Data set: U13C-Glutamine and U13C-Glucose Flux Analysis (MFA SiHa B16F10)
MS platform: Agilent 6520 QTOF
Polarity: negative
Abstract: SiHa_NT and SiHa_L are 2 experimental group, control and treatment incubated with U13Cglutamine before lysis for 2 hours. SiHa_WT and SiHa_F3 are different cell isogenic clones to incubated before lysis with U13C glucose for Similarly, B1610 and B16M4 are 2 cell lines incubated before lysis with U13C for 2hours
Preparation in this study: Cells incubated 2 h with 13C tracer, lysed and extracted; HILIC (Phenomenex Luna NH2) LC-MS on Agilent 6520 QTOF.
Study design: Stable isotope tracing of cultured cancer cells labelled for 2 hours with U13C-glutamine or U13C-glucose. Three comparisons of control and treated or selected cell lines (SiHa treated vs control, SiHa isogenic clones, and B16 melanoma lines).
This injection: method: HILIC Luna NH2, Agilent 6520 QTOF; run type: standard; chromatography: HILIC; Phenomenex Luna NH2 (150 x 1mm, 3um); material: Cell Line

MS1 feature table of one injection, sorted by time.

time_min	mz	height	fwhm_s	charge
25.81	698.763	1.0e3	56	-
25.83	295.890	1.8e3	5	-
25.83	516.801	1.5e3	23	-
25.83	277.122	1.1e3	13	-
25.83	296.888	9.8e2	15	-
25.85	177.045	2.0e3	23	-
25.85	598.824	1.1e3	55	-
25.86	551.808	1.5e3	15	-
25.86	330.908	1.0e3	26	-
25.86	191.025	9.6e2	8	-
25.88	271.095	1.3e3	17	-
25.88	291.108	1.2e3	21	-
25.91	374.859	1.1e3	29	-
25.91	538.808	9.4e2	25	-
25.93	264.010	2.3e3	18	-
25.95	265.006	2.0e3	36	-
25.95	551.819	1.6e3	6	-
25.95	319.892	1.4e3	48	-
25.95	762.766	1.1e3	76	-
25.96	999.921	1.4e3	307	-
25.96	314.889	1.3e3	12	-
25.96	350.916	1.0e3	14	-
25.96	313.903	1.0e3	15	-
25.96	659.793	1.0e3	125	-
25.96	176.944	9.3e2	8	-
25.98	252.928	1.0e3	7	-
26.03	260.924	2.1e3	66	-
26.03	372.959	1.5e3	14	-
26.03	761.773	1.3e3	10	-
26.03	233.067	1.1e3	6	-
26.05	516.852	1.0e3	7	-
26.05	330.908	1.0e3	35	-
26.05	805.768	9.3e2	37	-
26.06	332.892	1.0e3	21	-
26.08	674.788	1.2e3	27	-
26.10	314.886	1.8e3	18	-
26.10	478.842	1.7e3	51	1
26.10	551.812	1.6e3	6	-
26.10	277.125	1.2e3	22	-
26.10	561.816	1.1e3	49	-
26.11	354.958	1.4e3	166	-
26.15	193.059	2.1e3	38	-
26.15	516.816	1.6e3	9	-
26.16	494.943	1.1e3	35	-
26.18	597.822	1.5e3	60	-
26.21	630.797	1.8e3	49	1
26.21	254.916	1.3e3	7	-
26.21	146.034	1.1e3	9	-
26.21	356.001	1.0e3	11	-
26.21	296.891	9.9e2	11	-
26.21	452.821	9.5e2	40	-
26.23	195.037	1.8e3	45	-
26.23	265.010	1.7e3	4	-
26.23	544.851	1.2e3	69	-
26.23	373.870	1.2e3	83	-
26.23	332.895	1.0e3	24	-
26.23	942.719	1.0e3	137	1
26.25	295.895	1.7e3	15	-
26.25	786.759	1.2e3	58	-
26.25	690.764	1.2e3	49	-
26.26	400.866	1.4e3	83	-
26.28	701.801	1.1e3	78	-
26.30	177.044	1.9e3	12	-
26.30	379.912	1.4e3	32	-
26.30	374.854	9.4e2	7	-
26.31	839.745	1.0e3	192	-
26.33	437.973	1.3e3	77	-
26.35	372.965	1.6e3	24	-
26.35	450.942	1.2e3	31	-
26.35	199.002	1.2e3	28	-
26.35	175.961	1.1e3	43	-
26.36	699.799	1.7e3	247	-
26.36	270.944	1.3e3	73	-
26.36	733.776	1.0e3	19	-
26.40	838.746	1.7e3	238	-
26.40	168.968	1.2e3	15	-
26.40	320.888	1.2e3	27	-
26.40	438.949	1.1e3	13	-
26.40	521.851	9.9e2	26	-
26.40	340.984	9.7e2	29	-
26.41	492.804	2.0e3	117	-
26.41	516.806	2.0e3	15	-
26.41	265.007	1.9e3	25	-
26.41	613.789	1.5e3	186	-
26.41	413.059	1.1e3	5	-
26.41	199.006	1.1e3	8	-
26.41	417.871	1.0e3	20	-
26.41	202.059	9.3e2	27	-
26.43	735.772	1.4e3	231	-
26.45	374.859	1.3e3	17	-
26.45	559.816	1.0e3	24	-
26.45	276.925	9.6e2	13	-
26.46	196.998	1.8e3	58	-
26.46	354.956	1.4e3	23	-
26.46	263.107	1.3e3	26	-
26.48	708.772	1.5e3	12	1
26.48	538.809	1.1e3	26	-
26.50	812.750	1.2e3	37	-
26.50	286.918	1.0e3	26	-
26.51	314.884	1.8e3	18	-
26.51	392.857	1.1e3	27	-
26.51	332.895	9.5e2	8	-
26.53	295.895	1.9e3	39	-
26.53	265.010	1.8e3	24	-
26.53	194.942	1.8e3	29	-
26.53	334.150	1.6e3	40	-
26.53	448.994	1.2e3	22	-
26.55	672.755	1.8e3	104	-
26.55	551.810	1.6e3	18	-
26.55	581.817	1.3e3	41	-
26.55	356.006	9.8e2	20	-
26.56	400.863	1.3e3	19	-
26.56	450.938	1.1e3	14	-
26.56	673.771	1.0e3	30	-
26.58	434.975	2.3e3	43	1
26.58	516.816	1.8e3	10	-
26.58	314.986	1.1e3	6	-
26.61	404.984	1.4e3	82	-
26.61	450.945	1.1e3	7	-
26.61	392.971	1.1e3	7	-
26.61	296.888	9.5e2	41	-
26.63	508.815	1.1e3	100	-
26.65	413.053	1.3e3	19	-
26.65	358.004	1.2e3	19	-
26.65	494.938	1.0e3	7	-
26.66	551.802	1.5e3	10	-
26.66	674.783	1.0e3	10	-
26.66	254.026	9.9e2	12	-
26.68	193.058	2.3e3	12	-
26.68	366.165	1.2e3	11	-
26.68	296.893	9.7e2	10	-
26.70	434.979	1.9e3	7	-
26.70	276.930	1.1e3	17	-
26.70	235.929	1.0e3	16	-
26.70	435.227	9.7e2	12	-
26.70	340.900	9.7e2	14	-
26.71	502.303	1.3e3	23	-
26.71	614.787	1.2e3	35	-
26.71	448.990	1.1e3	26	-
26.71	391.970	1.0e3	58	-
26.71	538.811	9.6e2	17	-
26.73	256.965	1.5e3	87	-
26.73	373.869	1.3e3	22	-
26.73	372.958	1.3e3	12	-
26.73	494.944	9.3e2	6	-
26.75	195.040	2.1e3	19	-
26.75	628.750	1.3e3	63	-
26.75	593.782	1.3e3	93	-
26.75	355.859	1.1e3	42	-
26.75	447.266	1.0e3	9	-
26.76	275.888	2.1e3	9	-
26.76	402.190	2.1e3	6	-
26.76	450.938	1.4e3	11	-
26.76	377.189	1.3e3	8	-
26.76	209.073	1.2e3	31	-
26.76	460.266	1.0e3	11	-
26.78	422.995	1.2e3	33	-
26.80	609.344	1.1e3	10	-
26.80	430.253	9.4e2	18	-
26.81	549.297	1.0e3	5	-
26.81	417.255	9.8e2	4	-
26.81	640.344	9.4e2	8	-
26.83	445.232	1.1e3	12	-
26.83	628.321	1.1e3	10	-
26.83	534.307	1.0e3	6	-
26.83	636.354	1.0e3	9	-
26.83	490.273	9.8e2	10	-
26.83	740.380	9.7e2	7	-
26.85	431.232	2.0e3	37	-
26.85	261.133	1.5e3	11	-
26.85	503.291	1.4e3	20	-
26.85	651.366	1.4e3	4	-
26.85	433.267	1.2e3	15	-
26.85	574.316	1.1e3	16	-
26.85	725.406	1.1e3	9	-
26.85	478.266	1.1e3	21	-
26.85	652.351	1.0e3	9	-
26.85	523.288	1.0e3	12	-
26.85	674.359	9.8e2	11	-
26.86	275.885	1.6e3	29	-
26.86	633.365	1.4e3	19	-
26.86	567.316	1.3e3	11	-
26.86	617.345	1.3e3	16	-
26.86	450.942	1.1e3	6	-
26.86	480.238	1.0e3	17	-
26.86	545.306	9.9e2	14	-
26.86	640.336	9.9e2	12	-
26.86	495.284	9.3e2	8	-
26.88	626.335	1.5e3	21	-
26.88	637.359	1.5e3	40	-
26.88	446.256	1.5e3	18	-
26.88	494.142	1.4e3	13	-
26.88	590.343	1.4e3	37	-
26.88	667.372	1.3e3	20	-
26.88	521.298	1.2e3	14	-
26.88	593.327	1.2e3	7	-
26.88	389.219	1.1e3	18	-
26.88	665.370	1.1e3	15	-
26.88	650.372	1.0e3	6	-
26.88	627.320	1.0e3	14	-
26.88	566.317	1.0e3	10	-
26.88	703.368	1.0e3	10	-
26.88	785.414	1.0e3	6	-
26.88	496.143	9.9e2	10	-
26.88	757.392	9.6e2	5	-
26.88	559.295	9.6e2	9	-
26.88	346.023	9.5e2	29	-
26.88	679.370	9.3e2	13	-
26.90	682.368	1.7e3	23	-
26.90	277.125	1.7e3	37	-
26.90	474.282	1.6e3	20	-
26.90	409.203	1.6e3	30	-
26.90	519.317	1.5e3	16	-
26.90	592.331	1.5e3	27	-
26.90	343.214	1.5e3	37	-
26.90	649.371	1.4e3	20	-
26.90	684.364	1.3e3	34	-
26.90	698.372	1.2e3	10	-
26.90	168.967	1.2e3	15	-
26.90	663.372	1.1e3	10	-
26.90	714.375	1.1e3	15	-
26.90	646.352	1.0e3	18	-
26.90	638.347	1.0e3	28	-
26.90	821.401	1.0e3	4	-
26.90	676.379	9.6e2	11	-
26.90	713.387	9.6e2	5	-
26.91	651.359	1.4e3	6	-
26.91	521.303	1.4e3	7	-
26.91	691.374	1.3e3	30	-
26.91	430.250	1.3e3	18	-
26.91	621.351	1.3e3	20	-
26.91	642.334	1.3e3	18	-
26.91	661.363	1.2e3	26	-
26.91	230.991	1.2e3	13	-
26.91	719.387	1.2e3	43	-
26.91	698.359	1.2e3	17	-
26.91	517.300	1.1e3	13	-
26.91	313.991	1.1e3	5	-
26.91	268.160	1.0e3	20	-
26.91	774.395	1.0e3	31	-
26.91	665.359	1.0e3	23	-
26.91	809.411	9.3e2	12	-
26.93	639.353	1.5e3	15	-
26.93	624.355	1.3e3	8	-
26.93	420.228	1.2e3	10	-
26.93	718.379	1.2e3	13	-
26.93	393.166	1.2e3	4	-
26.93	488.283	1.1e3	10	-
26.93	409.208	1.1e3	12	-
26.93	628.331	1.1e3	13	-
26.93	629.348	1.1e3	6	-
26.93	631.346	1.1e3	14	-
26.93	739.393	9.7e2	37	-
26.95	473.288	2.0e3	21	-
26.95	459.300	1.7e3	9	-
26.95	656.352	1.5e3	9	-
26.95	725.398	1.5e3	16	1
26.95	687.369	1.3e3	21	-
26.95	733.388	1.3e3	12	-
26.95	660.356	1.2e3	12	-
26.95	686.362	1.2e3	17	-
26.95	537.313	1.2e3	11	-
26.95	672.351	1.2e3	20	-
26.95	276.889	1.2e3	7	-
26.95	605.331	1.2e3	12	-
26.95	693.379	1.1e3	27	-
26.95	600.321	1.1e3	20	-
26.95	801.417	1.1e3	11	-
26.95	516.302	1.1e3	6	-
26.95	736.373	1.1e3	26	-
26.95	587.299	1.1e3	11	-
26.95	614.313	1.0e3	11	-
26.95	807.406	1.0e3	27	-
26.95	583.313	9.8e2	13	-
26.95	767.400	9.7e2	8	-
26.96	476.299	1.9e3	64	-
26.96	474.291	1.7e3	45	-
26.96	757.407	1.3e3	7	-
26.96	591.340	1.3e3	63	-
26.96	613.313	1.2e3	17	-
26.96	653.364	1.1e3	11	-
26.96	813.416	1.0e3	11	-
26.96	720.360	1.0e3	17	-
26.96	776.395	1.0e3	20	-
26.96	464.262	9.4e2	9	-
26.96	602.318	9.3e2	17	-
26.96	452.260	9.2e2	11	-
26.98	623.370	1.7e3	58	-
26.98	659.366	1.7e3	42	-
26.98	657.359	1.7e3	40	-
26.98	609.357	1.6e3	15	-
26.98	645.355	1.5e3	19	-
26.98	626.344	1.4e3	11	-
26.98	655.357	1.4e3	31	-
26.98	673.372	1.4e3	54	-
26.98	331.254	1.3e3	19	-
26.98	658.362	1.3e3	51	-
26.98	511.297	1.2e3	13	-
26.98	535.316	1.2e3	45	-
26.98	681.366	1.2e3	23	-
26.98	434.258	1.2e3	17	-
26.98	545.314	1.1e3	14	-
26.98	565.311	1.1e3	9	-
26.98	672.359	1.1e3	16	-
26.98	603.326	1.0e3	18	-
26.98	634.364	1.0e3	11	-
26.98	335.159	9.5e2	13	-
27.00	716.376	1.6e3	23	-
27.00	564.336	1.5e3	62	-
27.00	741.398	1.5e3	17	-
27.00	329.238	1.4e3	11	-
27.00	490.284	1.3e3	12	-
27.00	777.387	1.3e3	11	1
27.00	695.375	1.3e3	39	-
27.00	618.342	1.0e3	12	-
27.00	728.386	1.0e3	23	-
27.00	745.385	1.0e3	16	-
27.00	602.305	9.8e2	12	-
27.00	616.332	9.5e2	5	-
27.01	715.386	1.9e3	42	-
27.01	700.388	1.7e3	38	-
27.01	608.365	1.7e3	16	-
27.01	683.372	1.6e3	29	-
27.01	642.342	1.4e3	19	-
27.01	510.302	1.3e3	15	-
27.01	501.214	1.2e3	5	-
27.01	619.355	1.2e3	23	-
27.01	751.377	1.2e3	19	-
27.01	847.450	1.1e3	39	-
27.01	482.279	1.1e3	24	-
27.01	753.377	1.1e3	25	-
27.01	867.418	1.1e3	15	-
27.01	875.462	1.0e3	10	-
27.01	357.001	9.9e2	7	-
27.01	807.422	9.5e2	10	-
27.03	685.373	2.1e3	18	-
27.03	519.326	2.0e3	11	-
27.03	491.297	1.7e3	22	-
27.03	819.425	1.5e3	18	-
27.03	783.415	1.3e3	9	-
27.03	621.357	1.3e3	9	-
27.03	743.391	1.2e3	21	-
27.03	497.283	1.2e3	11	-
27.03	711.384	1.2e3	19	-
27.03	833.432	1.2e3	25	-
27.03	749.370	1.2e3	32	-
27.03	762.395	1.2e3	6	-
27.03	793.398	1.1e3	11	-
27.03	502.307	1.1e3	14	-
27.03	539.301	1.0e3	18	-
27.03	721.371	1.0e3	8	-
27.03	707.374	1.0e3	10	-
27.03	740.392	1.0e3	7	-
27.03	534.315	1.0e3	7	-
27.03	537.183	9.5e2	13	-
27.03	759.390	9.3e2	16	-
27.05	669.371	1.6e3	11	-
27.05	644.356	1.5e3	22	-
27.05	703.381	1.4e3	13	-
27.05	761.390	1.4e3	8	-
27.05	635.368	1.4e3	38	-
27.05	651.369	1.3e3	12	-
27.05	702.372	1.3e3	10	-
27.05	521.308	1.3e3	16	-
27.05	755.422	1.2e3	17	-
27.05	391.231	1.2e3	8	-
27.05	523.305	1.1e3	6	-
27.05	670.363	1.1e3	29	-
27.05	742.397	1.1e3	10	-
27.05	803.411	1.1e3	16	-
27.05	705.369	9.8e2	17	-
27.06	553.338	1.4e3	43	-
27.06	171.143	1.4e3	33	-
27.06	487.282	1.3e3	24	-
27.06	713.379	1.3e3	24	-
27.06	624.360	1.3e3	21	-
27.06	821.417	1.2e3	12	-
27.06	353.142	1.1e3	17	-
27.06	747.387	1.1e3	15	-
27.06	551.315	1.1e3	7	-
27.06	569.337	1.1e3	11	-
27.06	873.463	1.0e3	8	-
27.06	594.335	1.0e3	12	-
27.06	785.409	1.0e3	10	-
27.06	636.360	1.0e3	10	-
27.06	779.388	9.9e2	19	-
27.06	820.418	9.7e2	17	-
27.06	787.409	9.7e2	11	-
27.08	196.911	2.2e3	15	-
27.08	617.357	1.8e3	17	1
27.08	491.301	1.8e3	50	-
27.08	418.250	1.5e3	19	-
27.08	671.363	1.5e3	42	-
27.08	311.227	1.4e3	21	-
27.08	509.309	1.4e3	14	-
27.08	313.245	1.3e3	4	-
27.08	600.328	1.3e3	18	-
27.08	276.885	1.2e3	24	-
27.08	817.436	1.2e3	18	-
27.08	801.427	1.1e3	13	-
